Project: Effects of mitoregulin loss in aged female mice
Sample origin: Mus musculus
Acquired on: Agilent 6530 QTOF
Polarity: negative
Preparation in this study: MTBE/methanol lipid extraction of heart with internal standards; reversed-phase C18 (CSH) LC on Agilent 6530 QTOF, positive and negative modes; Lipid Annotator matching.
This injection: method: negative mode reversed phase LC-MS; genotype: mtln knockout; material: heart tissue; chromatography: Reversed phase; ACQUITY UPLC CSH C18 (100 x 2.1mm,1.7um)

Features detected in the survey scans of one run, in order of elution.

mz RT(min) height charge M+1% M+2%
581.5 9.76 3.0e2 - - -
239.1 9.78 2.8e2 - - -
822.6 9.81 3.3e2 - - -
750.5 9.82 2.4e2 - - -
587.3 9.83 2.7e2 - - -
877.7 9.85 4.9e2 - - -
581.5 9.85 3.6e2 - - -
835.6 9.85 2.6e2 - - -
907.7 9.88 3.4e2 - - -
749.5 9.93 3.2e2 - - -
807.6 9.96 4.5e2 - - -
858.7 9.96 3.5e2 - - -
183.0 9.98 2.8e2 - - -
657.6 10.00 5.8e2 - - -
820.6 10.00 4.0e2 - - -
858.7 10.09 3.0e2 - - -
793.5 10.10 5.5e2 - - -
848.7 10.13 2.7e2 - - -
644.6 10.14 3.9e2 - - -
316.7 10.14 3.7e2 - - -
610.6 10.15 2.6e2 - - -
924.6 10.16 4.1e2 - - -
674.6 10.16 2.9e2 - - -
874.7 10.17 3.7e2 1 78 -
701.6 10.17 3.7e2 - - -
786.5 10.20 5.2e2 - - -
885.7 10.22 3.3e2 - - -
849.7 10.23 2.9e2 - - -
587.3 10.26 2.8e2 - - -
758.6 10.29 2.7e2 - - -
183.0 10.33 3.1e2 - - -
610.6 10.35 2.9e2 - - -
836.5 10.38 5.6e2 - - -
734.5 10.38 4.3e2 - - -
810.5 10.38 4.2e2 - - -
1100.8 10.38 4.0e2 1 72 -
751.6 10.38 3.8e2 - - -
808.6 10.38 3.7e2 - - -
527.4 10.39 4.6e2 - - -
796.5 10.39 4.0e2 - - -
722.5 10.39 3.9e2 - - -
932.5 10.40 4.9e2 - - -
671.6 10.40 3.1e2 - - -
1026.7 10.42 3.3e2 - - -
100.9 10.42 3.1e2 - - -
858.5 10.43 5.0e2 - - -
325.2 10.43 4.7e2 - - -
181.1 10.43 3.6e2 - - -
664.6 10.43 3.3e2 - - -
311.2 10.45 4.5e2 - - -
654.6 10.45 4.4e2 - - -
690.6 10.46 3.0e2 - - -
1033.7 10.47 4.0e2 - - -
624.6 10.47 3.3e2 - - -
688.6 10.48 2.8e2 - - -
772.6 10.49 4.3e2 - - -
731.6 10.49 4.3e2 - - -
862.7 10.51 5.9e2 - - -
742.5 10.51 3.5e2 - - -
836.6 10.52 4.9e2 - - -
736.6 10.52 3.6e2 - - -
745.6 10.53 3.1e2 - - -
846.7 10.54 5.5e2 - - -
864.6 10.54 3.0e2 - - -
924.7 10.55 2.6e2 - - -
938.6 10.56 5.3e2 1 68 -
676.6 10.56 3.5e2 - - -
1052.8 10.58 3.4e2 - - -
650.6 10.59 5.6e2 1 58 -
316.7 10.64 4.2e2 - - -
637.6 10.64 2.8e2 - - -
1057.7 10.66 4.1e2 1 67 -
443.2 10.70 4.7e2 - - -
609.6 10.71 3.0e2 - - -
857.7 10.77 2.6e2 - - -
779.6 10.84 2.5e2 - - -
685.6 10.85 4.3e2 - - -
183.0 10.85 2.8e2 - - -
881.6 10.86 2.6e2 - - -
673.6 10.94 3.8e2 - - -
831.6 10.97 2.9e2 - - -
664.6 10.99 3.4e2 - - -
1010.7 11.00 5.8e2 - - -
751.5 11.02 3.4e2 - - -
669.6 11.02 3.3e2 - - -
1028.8 11.04 3.4e2 - - -
890.7 11.05 5.2e2 - - -
147.0 11.06 3.8e2 - - -
833.6 11.06 3.1e2 - - -
858.5 11.06 3.1e2 - - -
806.6 11.06 2.8e2 - - -
379.3 11.09 4.1e2 - - -
881.6 11.09 3.1e2 - - -
1054.8 11.09 3.0e2 - - -
829.6 11.09 2.9e2 - - -
916.7 11.10 4.0e2 - - -
918.5 11.10 3.4e2 - - -
749.5 11.10 3.0e2 - - -
946.6 11.10 3.0e2 - - -
609.6 11.10 2.9e2 - - -
856.6 11.11 3.2e2 1 78 -
767.5 11.11 2.7e2 - - -
211.9 11.12 4.1e2 - - -
773.5 11.12 2.8e2 - - -
491.4 11.15 5.0e2 - - -
586.3 11.17 3.8e2 - - -
691.5 11.23 3.7e2 - - -
678.6 11.25 4.8e2 - - -
828.6 11.29 3.8e2 - - -
792.6 11.43 5.6e2 - - -
691.5 11.50 3.4e2 - - -
1493.9 11.54 5.5e2 1 79 -
1517.9 11.54 3.5e2 1 80 -
761.7 11.57 3.8e2 - - -
708.6 11.58 4.2e2 - - -
773.0 11.67 4.6e2 - - -
789.5 11.68 3.0e2 - - -
1570.0 11.76 3.2e2 1 114 -
827.6 11.80 2.9e2 - - -
775.5 11.82 3.0e2 - - -
853.6 11.83 2.8e2 - - -
491.4 11.84 5.1e2 - - -
1501.0 11.94 3.1e2 - - -
710.7 11.96 4.8e2 - - -
316.7 11.99 2.9e2 - - -
748.7 11.99 2.8e2 - - -
680.7 12.00 5.1e2 1 48 -
776.5 12.00 4.1e2 - - -
773.5 12.00 3.0e2 - - -
828.6 12.00 2.6e2 - - -
789.5 12.00 2.6e2 - - -
760.5 12.05 5.8e2 - - -
761.0 12.05 5.0e2 - - -
775.5 12.05 3.6e2 - - -
773.0 12.05 3.1e2 - - -
1395.9 12.06 4.3e2 1 82 -
443.2 12.08 5.4e2 - - -
853.6 12.09 2.7e2 - - -
887.5 12.09 2.4e2 - - -
874.6 12.10 2.8e2 - - -
710.5 12.10 2.6e2 - - -
1155.8 12.16 3.5e2 - - -
1156.3 12.18 5.3e2 - - -
1156.8 12.18 4.2e2 - - -
834.6 12.24 2.7e2 - - -
876.6 12.29 3.2e2 - - -
724.7 12.31 4.8e2 - - -
806.6 12.34 4.3e2 - - -
1520.0 12.35 5.7e2 1 98 -
761.5 12.40 4.6e2 - - -
855.6 12.40 4.5e2 - - -
778.6 12.40 3.8e2 - - -
853.6 12.40 2.6e2 - - -
772.5 12.41 3.8e2 - - -
776.5 12.41 3.7e2 - - -
789.5 12.41 3.2e2 - - -
874.6 12.42 3.1e2 - - -
887.5 12.42 2.5e2 - - -
762.0 12.44 4.9e2 - - -
827.6 12.45 3.0e2 - - -
691.5 12.45 2.6e2 - - -
775.5 12.46 3.2e2 - - -
1397.9 12.47 3.4e2 - - -
828.6 12.51 3.1e2 - - -
832.6 12.51 2.8e2 - - -
491.4 12.59 2.9e2 - - -
1163.3 12.61 4.3e2 - - -
1456.0 12.61 3.3e2 - - -
1162.8 12.63 4.3e2 1 100 -
874.6 12.65 2.3e2 - - -
1188.4 12.67 4.2e2 - - -
863.7 12.67 4.0e2 - - -
316.7 12.67 2.6e2 - - -
1188.9 12.69 3.1e2 - - -
1198.9 12.70 3.1e2 - - -
748.5 12.70 2.5e2 - - -
737.5 12.71 5.1e2 - - -
738.0 12.71 4.1e2 - - -
862.7 12.72 5.7e2 - - -
1499.0 12.72 3.9e2 - - -
749.5 12.73 3.2e2 - - -
750.0 12.76 3.0e2 - - -
1503.0 12.78 3.2e2 - - -
491.4 12.79 2.9e2 - - -
1526.0 12.82 3.7e2 1 75 -
874.6 12.85 2.9e2 - - -
832.6 12.87 2.7e2 - - -
1448.0 12.95 3.1e2 - - -
827.6 12.95 3.0e2 - - -
789.5 12.95 2.8e2 - - -
1477.0 12.98 3.1e2 - - -
1449.0 13.00 2.5e2 - - -
775.6 13.03 2.7e2 - - -
231.9 13.05 4.7e2 - - -
1177.9 13.08 3.6e2 1 86 -
739.0 13.09 5.2e2 - - -
160.8 13.09 4.5e2 - - -
162.8 13.09 4.3e2 - - -
1500.0 13.09 4.3e2 1 82 -
1178.4 13.09 3.9e2 - - -
